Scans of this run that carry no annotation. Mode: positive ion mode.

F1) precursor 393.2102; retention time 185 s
m=110.086;h=95
m=135.082;h=110
m=158.086;h=104
m=184.888;h=299
m=185.889;h=102
m=186.119;h=126
m=190.904;h=104
m=237.168;h=109
m=249.213;h=102
m=281.274;h=112
m=319.699;h=98
m=346.799;h=126
m=391.269;h=171
m=393.210;h=999

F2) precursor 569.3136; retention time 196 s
m=147.995;h=99
m=172.120;h=110
m=184.887;h=132
m=226.950;h=101
m=237.103;h=106
m=240.195;h=108
m=242.846;h=123
m=265.152;h=104
m=300.821;h=128
m=311.298;h=104
m=354.904;h=95
m=438.158;h=93
m=562.214;h=101
m=569.314;h=999

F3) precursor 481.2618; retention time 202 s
m=107.961;h=77
m=127.034;h=93
m=158.984;h=80
m=172.094;h=172
m=184.891;h=129
m=227.065;h=82
m=239.134;h=84
m=254.095;h=117
m=325.216;h=89
m=329.204;h=78
m=341.177;h=80
m=452.830;h=87
m=461.428;h=92
m=481.261;h=999

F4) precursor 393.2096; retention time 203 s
m=63.064;h=85
m=98.962;h=85
m=136.037;h=97
m=158.992;h=88
m=173.010;h=114
m=174.990;h=116
m=175.035;h=91
m=184.888;h=121
m=184.979;h=92
m=189.010;h=90
m=195.062;h=87
m=331.176;h=104
m=348.912;h=94
m=393.208;h=999

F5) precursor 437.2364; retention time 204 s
m=164.957;h=107
m=172.091;h=102
m=174.988;h=91
m=177.052;h=121
m=184.888;h=215
m=201.971;h=102
m=211.011;h=94
m=304.199;h=97
m=315.172;h=91
m=317.817;h=134
m=347.758;h=102
m=362.853;h=111
m=403.824;h=89
m=437.234;h=999

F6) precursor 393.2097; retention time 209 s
m=103.101;h=130
m=116.971;h=135
m=130.825;h=127
m=144.063;h=98
m=152.999;h=199
m=174.986;h=130
m=181.021;h=117
m=185.014;h=196
m=313.079;h=116
m=324.707;h=108
m=331.183;h=117
m=332.063;h=108
m=349.179;h=112
m=393.209;h=999

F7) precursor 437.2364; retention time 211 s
m=102.889;h=106
m=118.964;h=79
m=131.965;h=76
m=158.083;h=82
m=159.039;h=83
m=167.096;h=78
m=169.013;h=81
m=184.985;h=83
m=211.150;h=91
m=235.121;h=78
m=350.191;h=93
m=369.747;h=79
m=418.959;h=103
m=437.235;h=999

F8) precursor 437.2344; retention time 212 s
m=171.001;h=78
m=172.101;h=85
m=234.957;h=73
m=253.815;h=82
m=277.195;h=76
m=325.920;h=82
m=336.811;h=81
m=345.324;h=85
m=349.202;h=94
m=355.819;h=77
m=360.801;h=86
m=366.787;h=73
m=385.823;h=86
m=437.235;h=999

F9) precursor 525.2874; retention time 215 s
m=116.074;h=78
m=130.085;h=86
m=174.988;h=82
m=178.049;h=66
m=184.928;h=81
m=197.083;h=71
m=197.125;h=68
m=254.941;h=68
m=320.684;h=78
m=377.915;h=90
m=380.055;h=76
m=494.946;h=73
m=523.626;h=83
m=525.288;h=999

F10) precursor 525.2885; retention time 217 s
m=130.101;h=117
m=172.095;h=117
m=184.893;h=109
m=250.885;h=103
m=282.121;h=87
m=324.271;h=87
m=335.128;h=108
m=336.804;h=87
m=369.232;h=93
m=382.765;h=87
m=416.680;h=97
m=423.116;h=106
m=441.845;h=93
m=525.288;h=999

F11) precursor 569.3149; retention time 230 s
m=133.086;h=117
m=173.063;h=110
m=181.034;h=120
m=183.994;h=103
m=320.178;h=112
m=335.408;h=146
m=337.106;h=151
m=351.840;h=103
m=353.195;h=108
m=357.170;h=107
m=377.787;h=137
m=390.381;h=117
m=433.660;h=112
m=569.315;h=999

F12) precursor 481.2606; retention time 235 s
m=141.013;h=93
m=172.099;h=91
m=197.884;h=112
m=246.857;h=112
m=250.862;h=95
m=254.110;h=85
m=279.798;h=82
m=348.299;h=90
m=352.793;h=87
m=396.135;h=82
m=396.982;h=86
m=414.985;h=110
m=420.469;h=83
m=481.259;h=999

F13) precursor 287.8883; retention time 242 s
m=112.879;h=175
m=128.875;h=179
m=158.083;h=206
m=164.892;h=217
m=169.082;h=145
m=172.861;h=580
m=179.878;h=164
m=180.886;h=184
m=190.872;h=999
m=200.869;h=206
m=201.864;h=332
m=208.882;h=376
m=226.894;h=307
m=277.906;h=137

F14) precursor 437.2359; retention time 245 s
m=125.110;h=120
m=126.965;h=123
m=133.924;h=122
m=173.102;h=135
m=201.125;h=146
m=273.855;h=134
m=296.075;h=129
m=298.924;h=123
m=337.796;h=191
m=356.828;h=127
m=357.211;h=203
m=363.221;h=127
m=365.908;h=158
m=437.236;h=999

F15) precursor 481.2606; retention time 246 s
m=202.876;h=114
m=271.075;h=168
m=281.867;h=86
m=282.899;h=158
m=293.109;h=98
m=312.085;h=84
m=315.062;h=96
m=383.791;h=91
m=384.835;h=85
m=411.373;h=92
m=412.236;h=108
m=414.991;h=90
m=479.253;h=105
m=481.263;h=999

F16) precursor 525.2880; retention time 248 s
m=110.072;h=145
m=116.074;h=115
m=140.976;h=107
m=201.124;h=126
m=252.032;h=118
m=280.161;h=113
m=314.139;h=109
m=336.806;h=109
m=377.655;h=112
m=387.351;h=105
m=457.164;h=116
m=511.187;h=107
m=511.236;h=132
m=525.285;h=999

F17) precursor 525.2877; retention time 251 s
m=101.105;h=123
m=186.922;h=191
m=214.918;h=346
m=230.889;h=145
m=232.928;h=148
m=250.931;h=164
m=250.938;h=188
m=254.936;h=117
m=330.807;h=110
m=413.711;h=123
m=460.140;h=117
m=497.748;h=127
m=518.128;h=115
m=525.288;h=999

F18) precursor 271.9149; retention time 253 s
m=146.904;h=162
m=148.898;h=174
m=153.952;h=145
m=156.889;h=999
m=158.927;h=212
m=169.900;h=141
m=174.024;h=143
m=174.898;h=323
m=183.083;h=157
m=186.923;h=267
m=189.023;h=136
m=192.911;h=290
m=202.898;h=371
m=250.095;h=136

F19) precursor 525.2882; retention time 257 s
m=214.914;h=150
m=230.888;h=136
m=232.926;h=208
m=307.097;h=92
m=331.221;h=92
m=425.183;h=100
m=441.124;h=92
m=442.877;h=96
m=454.689;h=123
m=460.145;h=107
m=477.766;h=93
m=501.716;h=92
m=515.217;h=107
m=525.285;h=999

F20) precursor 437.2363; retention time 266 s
m=129.105;h=185
m=148.099;h=128
m=156.080;h=192
m=193.115;h=130
m=218.051;h=133
m=286.142;h=124
m=291.917;h=128
m=298.931;h=128
m=305.110;h=137
m=331.220;h=126
m=349.332;h=150
m=352.061;h=123
m=358.802;h=135
m=437.235;h=999

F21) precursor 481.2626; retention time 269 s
m=136.072;h=203
m=152.056;h=172
m=159.072;h=154
m=172.096;h=326
m=174.899;h=158
m=205.116;h=154
m=264.870;h=158
m=359.152;h=191
m=396.982;h=223
m=413.375;h=166
m=420.784;h=156
m=435.218;h=158
m=453.160;h=154
m=481.263;h=999

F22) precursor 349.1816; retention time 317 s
m=125.070;h=103
m=130.087;h=106
m=144.959;h=105
m=145.064;h=105
m=152.105;h=161
m=200.032;h=111
m=212.985;h=108
m=249.034;h=130
m=260.901;h=106
m=267.082;h=235
m=269.005;h=116
m=283.091;h=177
m=285.089;h=108
m=349.181;h=999

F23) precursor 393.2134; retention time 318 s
m=165.039;h=127
m=198.122;h=125
m=278.978;h=102
m=285.091;h=112
m=285.136;h=124
m=291.293;h=102
m=309.149;h=205
m=311.061;h=134
m=311.168;h=114
m=327.101;h=165
m=327.165;h=121
m=329.083;h=148
m=329.176;h=107
m=393.210;h=999

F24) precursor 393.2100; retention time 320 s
m=172.112;h=46
m=257.984;h=48
m=267.081;h=91
m=269.089;h=53
m=283.072;h=54
m=285.095;h=73
m=293.114;h=57
m=309.154;h=76
m=311.168;h=135
m=327.159;h=56
m=329.081;h=46
m=329.180;h=47
m=347.192;h=54
m=393.209;h=999

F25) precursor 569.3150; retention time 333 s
m=120.085;h=103
m=130.066;h=140
m=136.075;h=143
m=172.095;h=94
m=192.028;h=100
m=319.137;h=97
m=328.865;h=110
m=380.752;h=104
m=423.897;h=94
m=430.438;h=110
m=446.264;h=101
m=506.027;h=103
m=507.885;h=105
m=569.314;h=999

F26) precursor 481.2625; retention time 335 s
m=121.028;h=97
m=129.106;h=105
m=186.115;h=100
m=197.124;h=97
m=227.099;h=106
m=281.181;h=98
m=308.144;h=98
m=352.229;h=101
m=358.159;h=97
m=383.204;h=98
m=388.025;h=100
m=403.366;h=98
m=408.111;h=104
m=481.266;h=999

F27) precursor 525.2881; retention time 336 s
m=120.079;h=91
m=141.104;h=240
m=155.119;h=90
m=172.098;h=134
m=183.044;h=92
m=187.957;h=96
m=235.114;h=131
m=324.166;h=90
m=331.141;h=97
m=411.875;h=100
m=416.312;h=97
m=458.488;h=99
m=517.699;h=95
m=525.289;h=999

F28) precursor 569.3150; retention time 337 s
m=153.024;h=128
m=172.097;h=121
m=181.107;h=116
m=238.167;h=121
m=307.046;h=116
m=315.085;h=116
m=354.411;h=155
m=357.077;h=121
m=363.182;h=116
m=373.123;h=118
m=417.465;h=121
m=498.225;h=121
m=531.393;h=128
m=569.314;h=999

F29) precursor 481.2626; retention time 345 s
m=45.047;h=116
m=140.087;h=96
m=156.076;h=119
m=169.135;h=124
m=172.098;h=102
m=248.899;h=118
m=287.068;h=101
m=301.936;h=102
m=329.923;h=107
m=341.240;h=96
m=372.041;h=101
m=438.534;h=118
m=463.087;h=98
m=481.261;h=999

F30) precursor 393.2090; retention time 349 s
m=124.861;h=126
m=150.026;h=217
m=183.153;h=137
m=226.978;h=132
m=229.074;h=122
m=236.892;h=119
m=270.992;h=120
m=298.142;h=119
m=325.148;h=170
m=327.082;h=143
m=329.139;h=124
m=329.229;h=120
m=338.725;h=117
m=393.208;h=999

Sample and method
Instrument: maXis
This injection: run type: blank
Data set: Cave Bacteria Metabolic Profiling
Keywords: Cave Bacteria
